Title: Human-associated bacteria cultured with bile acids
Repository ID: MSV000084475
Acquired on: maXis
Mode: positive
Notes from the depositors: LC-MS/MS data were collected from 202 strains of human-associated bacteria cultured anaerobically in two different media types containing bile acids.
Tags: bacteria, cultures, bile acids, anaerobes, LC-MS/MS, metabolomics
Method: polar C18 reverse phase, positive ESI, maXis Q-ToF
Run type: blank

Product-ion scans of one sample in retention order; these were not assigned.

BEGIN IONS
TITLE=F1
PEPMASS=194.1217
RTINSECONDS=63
135.0432 100
107.0490 38
156.9627 11
142.9322 9
121.0017 9
97.0064 9
153.0656 8
164.9875 8
136.0479 8
132.9624 7
135.0975 7
112.0759 7
112.9931 7
118.9214 7
END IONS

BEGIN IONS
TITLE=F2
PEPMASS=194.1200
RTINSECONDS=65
135.0438 100
107.0495 70
98.0622 22
164.9845 16
98.9740 12
174.9856 11
136.0493 10
194.1180 10
90.9480 9
137.0399 9
119.9641 9
132.9640 9
84.9618 8
100.9675 8
END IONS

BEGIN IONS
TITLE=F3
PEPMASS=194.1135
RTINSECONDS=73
107.0493 100
135.0442 88
118.9408 13
128.9941 11
115.0204 11
79.0560 10
146.9773 9
101.9538 9
102.9470 9
88.9319 9
136.0487 8
108.0517 8
135.0009 7
145.0355 7
END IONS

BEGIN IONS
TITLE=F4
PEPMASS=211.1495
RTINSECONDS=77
84.9596 100
125.9895 22
160.9114 21
149.9380 18
182.9196 14
158.9675 14
211.1465 13
93.0712 12
154.0760 12
146.9771 11
131.9294 10
86.0933 10
138.1302 10
113.9665 9
END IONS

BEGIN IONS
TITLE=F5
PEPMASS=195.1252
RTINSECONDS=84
135.0429 100
107.0477 97
156.9813 19
164.9854 18
109.0327 15
136.9623 15
158.9274 14
192.9793 13
129.0688 12
131.0012 11
168.9253 11
101.9399 10
152.9336 10
174.9864 10
END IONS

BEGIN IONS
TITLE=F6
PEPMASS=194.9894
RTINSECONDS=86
135.0460 100
107.0481 22
155.9751 11
116.9602 10
120.9871 10
148.9911 10
156.9802 10
169.9532 10
100.9465 10
124.1150 9
174.9856 9
179.9444 9
84.9592 8
137.0580 7
END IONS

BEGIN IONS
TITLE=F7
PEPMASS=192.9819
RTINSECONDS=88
135.0444 100
107.0489 39
84.9578 15
135.0931 10
164.9825 9
100.0219 8
146.0422 7
172.9637 7
100.9307 7
100.9441 7
176.9911 7
118.9410 6
128.9078 6
79.0499 6
END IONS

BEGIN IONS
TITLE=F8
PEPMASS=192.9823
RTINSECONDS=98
135.0438 100
107.0498 67
80.9450 17
164.9843 15
185.9510 15
133.0663 14
150.9877 14
134.0690 12
156.9728 12
92.9011 12
133.9525 11
130.9966 10
98.9587 10
107.0724 10
END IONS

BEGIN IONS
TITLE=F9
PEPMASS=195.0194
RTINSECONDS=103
135.0449 100
107.0491 38
164.9820 23
136.0458 18
149.1156 16
84.9595 15
168.9247 15
154.0727 13
107.9283 12
114.9530 12
166.9302 11
109.0274 11
116.9651 11
169.1028 11
END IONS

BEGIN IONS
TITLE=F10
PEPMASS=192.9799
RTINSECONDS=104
135.0440 100
107.0506 63
84.9598 32
102.9466 20
116.9713 15
108.9246 13
185.0711 13
100.9367 12
181.1313 12
109.9351 12
136.9558 12
191.0667 12
80.9934 11
108.9549 11
END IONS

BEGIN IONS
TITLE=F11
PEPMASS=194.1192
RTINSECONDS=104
135.0444 100
107.0514 54
194.1226 18
164.9847 18
98.9742 15
128.0343 12
107.9297 11
149.1046 11
118.0672 11
117.9672 10
151.1261 10
126.9436 9
145.0790 9
168.9249 9
END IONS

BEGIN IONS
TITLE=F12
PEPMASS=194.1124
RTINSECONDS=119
135.0442 100
107.0484 46
86.9551 15
98.0650 15
105.0711 15
194.1159 10
90.9499 10
137.0170 10
82.9341 10
83.9414 10
116.9926 8
105.0471 6
108.0556 6
156.9664 6
END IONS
